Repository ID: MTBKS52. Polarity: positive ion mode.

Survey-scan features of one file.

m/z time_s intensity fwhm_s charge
165.980 1100 4.1e0 4 -
301.881 1101 4.1e0 2 -
231.908 1101 2.0e0 3 -
124.957 1101 7.1e0 5 -
139.025 1101 4.1e0 10 -
176.970 1101 3.0e0 4 -
156.970 1102 2.0e1 6 -
105.964 1102 5.1e0 5 -
116.943 1102 2.0e0 5 -
118.942 1104 1.6e1 8 -
100.933 1104 9.1e0 6 -
102.012 1104 4.1e0 5 -
453.783 1105 1.2e1 4 -
138.990 1105 4.1e0 5 -
140.960 1105 9.1e0 4 -
129.963 1105 4.1e0 6 -
263.864 1106 1.9e1 4 -
187.959 1106 6.1e0 3 -
100.509 1106 8.0e0 6 -
217.860 1107 8.1e0 6 -
512.693 1107 2.0e0 3 -
303.890 1107 1.8e1 4 -
236.943 1107 7.1e0 5 -
154.997 1108 1.7e1 6 -
118.941 1109 2.6e1 3 -
146.938 1110 1.5e1 4 -
102.095 1110 5.1e0 8 -
111.020 1111 7.1e0 3 -
126.962 1111 7.1e0 3 -
108.960 1111 4.1e0 5 -
176.968 1111 3.0e0 4 -
107.953 1111 1.3e1 4 -
159.970 1112 2.8e1 6 -
100.933 1112 1.2e1 9 -
259.893 1112 1.2e1 5 -
116.956 1112 4.1e0 5 -
186.001 1112 3.0e0 4 -
243.895 1112 2.0e0 5 -
208.935 1113 2.0e0 4 -
114.967 1113 1.8e1 3 -
163.941 1113 1.3e1 5 -
137.967 1113 7.1e0 7 -
111.968 1114 1.9e1 5 -
146.944 1114 2.1e1 4 -
115.959 1114 6.1e0 4 -
101.961 1114 4.1e0 5 -
193.923 1115 1.3e1 3 -
235.872 1115 1.0e1 6 -
154.963 1116 1.2e1 3 -
363.794 1116 9.1e0 3 -
131.979 1116 7.1e0 9 -
130.012 1116 5.1e0 4 -
301.885 1116 4.1e0 5 -
288.920 1116 2.0e0 5 -
117.938 1117 3.3e1 22 -
408.787 1118 1.9e1 4 -
157.996 1118 7.1e0 5 -
256.890 1118 8.9e0 4 -
100.514 1118 4.1e0 4 -
172.972 1118 4.1e0 4 -
140.963 1119 1.3e1 5 -
135.946 1119 2.2e1 5 -
126.979 1120 3.0e0 3 -
186.956 1121 3.4e1 4 -
246.863 1121 1.9e1 5 -
163.945 1121 1.5e1 9 -
287.896 1121 1.0e1 5 -
250.864 1121 7.1e0 3 -
102.013 1122 3.0e0 4 -
257.871 1122 2.0e0 2 -
159.971 1123 2.5e1 4 -
206.917 1123 2.0e0 5 -
155.004 1123 7.1e0 7 -
304.895 1123 6.1e0 3 -
101.958 1123 3.0e0 4 -
234.956 1123 3.0e0 4 -
114.968 1124 1.3e1 4 -
137.970 1126 4.1e0 4 -
135.948 1126 2.8e1 7 -
139.967 1126 2.8e1 11 -
262.856 1126 1.3e1 6 -
258.896 1127 2.9e1 4 -
262.865 1127 1.3e1 5 -
100.935 1127 8.2e0 10 -
184.982 1127 8.1e0 3 -
453.781 1127 8.1e0 2 -
100.507 1127 3.0e0 4 -
265.870 1127 5.1e0 5 -
125.977 1128 5.1e0 3 -
117.937 1129 3.2e1 45 -
171.150 1129 4.1e0 6 -
107.000 1129 2.0e0 2 -
300.893 1130 2.0e0 5 -
116.954 1130 7.2e0 2 -
111.027 1131 4.4e0 2 -
139.972 1132 2.0e1 4 -
111.974 1132 8.6e0 4 -
124.965 1132 3.0e0 3 -
135.945 1133 3.5e1 6 -
186.961 1133 3.3e1 3 -
